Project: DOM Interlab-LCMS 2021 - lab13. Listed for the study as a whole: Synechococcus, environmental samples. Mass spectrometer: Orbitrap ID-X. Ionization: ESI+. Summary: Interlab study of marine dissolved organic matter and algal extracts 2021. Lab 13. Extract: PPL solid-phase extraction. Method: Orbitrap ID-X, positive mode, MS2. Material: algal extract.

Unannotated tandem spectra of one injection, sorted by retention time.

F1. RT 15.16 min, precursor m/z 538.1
|m/z|Intensity %|
|-----|-----|
|71.2|2|
|173.5|4|
|281.6|32|
|282.6|100|
|283.6|21|
|299.6|35|
|300.6|7|
|522.0|3|
|538.1|30|

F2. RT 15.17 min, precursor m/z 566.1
|m/z|Intensity %|
|-----|-----|
|173.5|3|
|173.5|13|
|281.6|37|
|282.6|94|
|283.6|20|
|299.6|37|
|300.6|13|
|309.6|34|
|310.6|100|
|311.6|24|
|327.7|35|
|328.7|7|
|566.0|5|
|566.1|75|

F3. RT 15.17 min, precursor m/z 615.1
|m/z|Intensity %|
|-----|-----|
|89.1|88|
|90.2|4|
|93.5|4|
|95.2|5|
|106.2|4|
|117.2|4|
|130.2|13|
|133.2|86|
|134.2|4|
|151.2|4|
|173.5|36|
|177.3|30|
|193.0|4|
|221.4|6|
|371.6|5|
|377.4|4|
|415.7|100|
|416.7|21|
|435.4|4|
|598.0|6|
|599.1|6|
|615.1|37|

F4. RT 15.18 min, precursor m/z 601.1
|m/z|Intensity %|
|-----|-----|
|83.2|7|
|87.1|11|
|89.1|100|
|92.4|5|
|111.2|6|
|126.6|5|
|130.2|6|
|133.2|94|
|173.5|13|
|173.5|33|
|177.3|30|
|267.1|6|
|309.6|9|
|313.6|7|
|371.6|10|
|415.7|69|
|416.7|19|
|453.8|8|
|560.1|15|
|561.1|8|
|584.0|7|
|601.1|32|

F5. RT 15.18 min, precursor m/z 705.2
|m/z|Intensity %|
|-----|-----|
|173.5|7|
|244.5|12|
|266.5|20|
|284.6|22|
|285.6|6|
|383.5|4|
|439.6|10|
|440.6|4|
|493.0|8|
|495.8|28|
|496.8|11|
|511.0|100|
|512.0|45|
|529.0|56|
|530.0|25|
|551.9|18|
|552.9|8|
|608.0|14|
|609.0|9|
|664.1|22|
|665.1|14|
|687.2|7|

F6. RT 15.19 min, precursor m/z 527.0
|m/z|Intensity %|
|-----|-----|
|71.2|2|
|87.1|3|
|89.1|79|
|130.2|3|
|133.2|72|
|134.2|4|
|173.5|6|
|173.5|3|
|177.3|16|
|195.3|3|
|221.4|4|
|239.4|7|
|283.5|5|
|327.5|100|
|327.5|4|
|328.5|14|
|509.9|5|
|510.9|2|
|527.0|13|

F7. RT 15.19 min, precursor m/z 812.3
|m/z|Intensity %|
|-----|-----|
|90.3|2|
|90.3|2|
|90.4|2|
|95.2|2|
|173.5|10|
|173.5|4|
|235.7|2|
|239.5|4|
|266.4|2|
|281.4|3|
|313.6|40|
|337.5|4|
|372.3|2|
|497.8|20|
|498.8|7|
|519.9|15|
|525.2|2|
|539.8|7|
|552.0|16|
|556.8|4|
|723.0|2|
|812.3|100|

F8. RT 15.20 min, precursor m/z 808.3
|m/z|Intensity %|
|-----|-----|
|173.5|22|
|173.5|18|
|173.6|4|
|213.6|4|
|217.4|6|
|235.4|5|
|309.5|11|
|313.6|50|
|314.6|13|
|333.5|5|
|353.6|4|
|372.6|6|
|497.8|14|
|498.7|4|
|548.0|12|
|565.0|4|
|593.1|5|
|611.1|10|
|780.0|4|
|787.3|4|
|808.3|100|
|808.4|4|

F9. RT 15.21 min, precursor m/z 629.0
|m/z|Intensity %|
|-----|-----|
|87.1|2|
|89.1|18|
|95.2|1|
|130.2|1|
|133.2|15|
|134.2|2|
|136.2|4|
|173.5|8|
|173.6|2|
|177.3|4|
|248.4|2|
|404.5|19|
|405.5|3|
|415.7|16|
|416.7|2|
|516.8|26|
|517.8|8|
|588.1|4|
|589.1|2|
|628.9|2|
|629.0|100|
|629.1|8|

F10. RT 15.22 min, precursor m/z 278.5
|m/z|Intensity %|
|-----|-----|
|56.0|4|
|61.9|5|
|63.0|4|
|68.6|5|
|71.8|4|
|72.2|5|
|73.9|4|
|74.5|4|
|97.4|5|
|112.4|5|
|120.8|4|
|124.6|5|
|150.5|5|
|151.2|12|
|166.3|35|
|168.6|4|
|173.5|15|
|178.0|4|
|201.2|39|
|204.4|4|
|219.3|100|
|278.5|42|

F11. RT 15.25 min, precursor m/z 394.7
|m/z|Intensity %|
|-----|-----|
|71.2|2|
|89.1|50|
|90.2|2|
|101.2|2|
|107.2|3|
|130.2|7|
|133.2|28|
|151.2|4|
|173.5|3|
|173.5|10|
|177.3|5|
|183.4|4|
|195.3|100|
|196.3|8|
|215.0|2|
|377.7|3|
|394.7|2|

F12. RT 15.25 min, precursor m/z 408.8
|m/z|Intensity %|
|-----|-----|
|64.7|2|
|73.1|2|
|74.2|3|
|80.6|2|
|89.1|48|
|107.2|4|
|133.2|28|
|151.2|4|
|166.7|2|
|173.5|4|
|173.5|5|
|177.3|6|
|195.3|100|
|196.3|9|
|197.4|5|
|293.4|2|
|301.9|3|
|391.7|3|

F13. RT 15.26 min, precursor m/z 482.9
|m/z|Intensity %|
|-----|-----|
|89.1|67|
|90.2|3|
|130.2|6|
|133.2|59|
|134.2|4|
|173.5|11|
|177.3|17|
|195.3|6|
|239.4|5|
|283.5|100|
|284.5|11|
|465.8|6|
|482.9|8|

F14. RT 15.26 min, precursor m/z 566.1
|m/z|Intensity %|
|-----|-----|
|173.5|8|
|281.6|39|
|282.6|100|
|283.6|20|
|299.6|37|
|300.6|9|
|309.6|33|
|310.6|99|
|311.6|2|
|311.6|24|
|327.7|33|
|328.7|8|
|548.1|2|
|566.0|3|
|566.1|73|

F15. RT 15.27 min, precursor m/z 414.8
|m/z|Intensity %|
|-----|-----|
|71.2|2|
|81.2|15|
|95.2|19|
|97.2|42|
|123.2|55|
|124.2|4|
|141.2|100|
|142.2|4|
|173.5|5|
|173.5|18|
|191.3|3|
|192.3|3|
|239.5|4|
|308.6|5|
|379.7|9|
|380.7|2|
|396.7|3|
|414.8|2|

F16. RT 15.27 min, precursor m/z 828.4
|m/z|Intensity %|
|-----|-----|
|92.0|2|
|92.0|2|
|92.2|2|
|92.2|3|
|123.7|2|
|173.5|15|
|173.5|3|
|311.6|3|
|312.5|2|
|313.6|9|
|323.0|2|
|363.8|2|
|399.0|2|
|432.5|2|
|497.8|17|
|498.8|6|
|571.9|7|
|572.9|3|
|724.8|2|
|792.3|4|
|793.3|4|
|828.4|100|

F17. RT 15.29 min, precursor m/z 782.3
|m/z|Intensity %|
|-----|-----|
|133.1|7|
|142.0|7|
|148.0|7|
|155.8|8|
|173.5|90|
|191.4|9|
|205.7|8|
|234.0|9|
|273.5|11|
|309.6|10|
|313.6|10|
|389.8|8|
|409.4|11|
|461.8|9|
|531.8|9|
|562.0|9|
|567.4|8|
|586.0|14|
|594.0|12|
|671.9|8|
|694.0|8|
|782.3|100|

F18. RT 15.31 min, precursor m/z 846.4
|m/z|Intensity %|
|-----|-----|
|94.2|4|
|173.5|7|
|173.5|17|
|313.6|7|
|335.6|6|
|336.6|3|
|427.6|3|
|497.8|43|
|498.8|17|
|553.8|7|
|554.9|4|
|670.1|5|
|671.1|3|
|684.1|19|
|685.1|18|
|696.1|14|
|697.1|10|
|792.3|6|
|793.3|6|
|810.3|91|
|811.3|100|
|846.4|89|

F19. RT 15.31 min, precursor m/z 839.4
|m/z|Intensity %|
|-----|-----|
|95.2|5|
|133.2|3|
|173.5|16|
|241.4|5|
|259.5|13|
|260.5|3|
|277.5|6|
|313.5|5|
|313.6|100|
|314.6|33|
|333.6|6|
|339.6|4|
|367.6|5|
|387.6|31|
|388.6|12|
|497.8|9|
|580.1|4|
|585.9|3|
|590.1|17|
|591.1|20|
|626.1|26|
|627.1|24|

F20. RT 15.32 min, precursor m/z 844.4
|m/z|Intensity %|
|-----|-----|
|146.8|10|
|173.5|17|
|222.6|9|
|227.2|9|
|248.9|8|
|259.5|14|
|267.4|10|
|298.8|9|
|313.6|67|
|314.6|51|
|315.6|9|
|389.6|12|
|390.6|13|
|587.9|9|
|591.1|20|
|592.1|10|
|618.1|100|
|619.1|92|
|629.1|14|
|730.1|9|
|844.4|32|
|844.4|39|

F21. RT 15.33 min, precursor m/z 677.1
|m/z|Intensity %|
|-----|-----|
|84.7|5|
|95.2|5|
|132.0|5|
|135.5|5|
|136.0|5|
|173.5|18|
|233.4|100|
|234.4|17|
|255.0|5|
|266.5|7|
|283.5|9|
|284.6|6|
|299.5|5|
|311.6|7|
|313.6|8|
|347.2|5|
|468.9|50|
|469.9|12|
|482.9|8|
|486.9|34|
|487.9|10|
|677.1|14|

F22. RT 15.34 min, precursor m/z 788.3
|m/z|Intensity %|
|-----|-----|
|87.6|2|
|173.5|14|
|173.5|16|
|179.0|2|
|252.3|3|
|311.6|4|
|311.6|7|
|312.6|7|
|313.5|6|
|313.6|8|
|337.8|2|
|339.6|5|
|406.5|3|
|411.0|2|
|493.6|3|
|497.8|13|
|498.8|5|
|535.4|3|
|592.1|13|
|727.2|3|
|759.5|3|
|788.3|100|

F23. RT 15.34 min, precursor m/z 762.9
|m/z|Intensity %|
|-----|-----|
|114.2|11|
|131.6|8|
|137.0|7|
|152.4|8|
|171.0|8|
|173.5|100|
|176.0|7|
|190.3|9|
|195.3|8|
|199.3|11|
|285.3|9|
|309.6|13|
|355.4|12|
|359.4|14|
|371.5|13|
|419.4|31|
|420.4|12|
|475.5|9|
|475.5|9|
|489.5|16|
|592.9|8|
|740.7|10|

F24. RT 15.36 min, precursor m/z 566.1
|m/z|Intensity %|
|-----|-----|
|173.5|7|
|173.5|2|
|281.6|33|
|282.6|95|
|283.6|21|
|299.6|33|
|300.6|8|
|309.6|32|
|310.6|100|
|311.6|21|
|327.7|27|
|328.7|9|
|566.1|61|

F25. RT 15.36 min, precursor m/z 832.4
|m/z|Intensity %|
|-----|-----|
|164.7|6|
|173.5|19|
|173.5|70|
|181.2|7|
|192.6|6|
|217.0|6|
|227.2|7|
|313.6|24|
|355.4|8|
|395.8|9|
|407.1|7|
|412.8|6|
|429.0|7|
|440.7|8|
|497.8|37|
|498.8|11|
|540.9|9|
|580.1|7|
|796.3|100|
|797.4|75|
|832.4|69|
|832.5|8|

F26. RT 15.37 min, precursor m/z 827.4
|m/z|Intensity %|
|-----|-----|
|95.2|13|
|146.8|11|
|146.9|12|
|146.9|10|
|173.5|14|
|229.5|11|
|263.5|18|
|312.9|10|
|313.6|100|
|314.6|47|
|373.6|18|
|391.6|42|
|392.7|12|
|497.8|37|
|567.1|12|
|612.1|18|
|613.1|18|
|630.1|58|
|631.1|37|
|774.0|11|
|792.3|52|
|827.4|33|

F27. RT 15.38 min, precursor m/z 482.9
|m/z|Intensity %|
|-----|-----|
|87.1|3|
|89.1|84|
|90.2|3|
|112.2|3|
|130.2|8|
|133.2|62|
|134.2|4|
|151.2|3|
|173.5|7|
|173.5|3|
|177.3|18|
|195.3|4|
|239.4|6|
|283.5|100|
|284.5|11|
|465.8|4|
|482.9|6|

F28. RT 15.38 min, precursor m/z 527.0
|m/z|Intensity %|
|-----|-----|
|87.1|3|
|89.1|83|
|90.2|4|
|130.2|3|
|133.2|79|
|134.2|5|
|173.5|13|
|177.3|21|
|221.4|4|
|239.4|3|
|283.5|4|
|327.5|100|
|327.5|3|
|328.5|22|
|339.6|7|
|340.6|3|
|509.9|6|
|510.9|3|
|526.9|2|
|527.0|13|

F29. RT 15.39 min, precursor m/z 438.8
|m/z|Intensity %|
|-----|-----|
|89.1|59|
|90.2|3|
|133.2|43|
|134.2|2|
|151.2|4|
|177.3|7|
|195.3|6|
|239.4|100|
|240.4|9|
|421.8|6|

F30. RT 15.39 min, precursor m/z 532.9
|m/z|Intensity %|
|-----|-----|
|71.2|5|
|83.2|5|
|95.2|5|
|97.2|13|
|107.2|5|
|125.2|25|
|135.2|5|
|153.2|5|
|173.5|4|
|189.3|12|
|203.3|24|
|227.4|16|
|259.4|58|
|260.4|9|
|313.6|100|
|314.6|27|
|483.8|3|
|497.9|84|
|498.9|42|
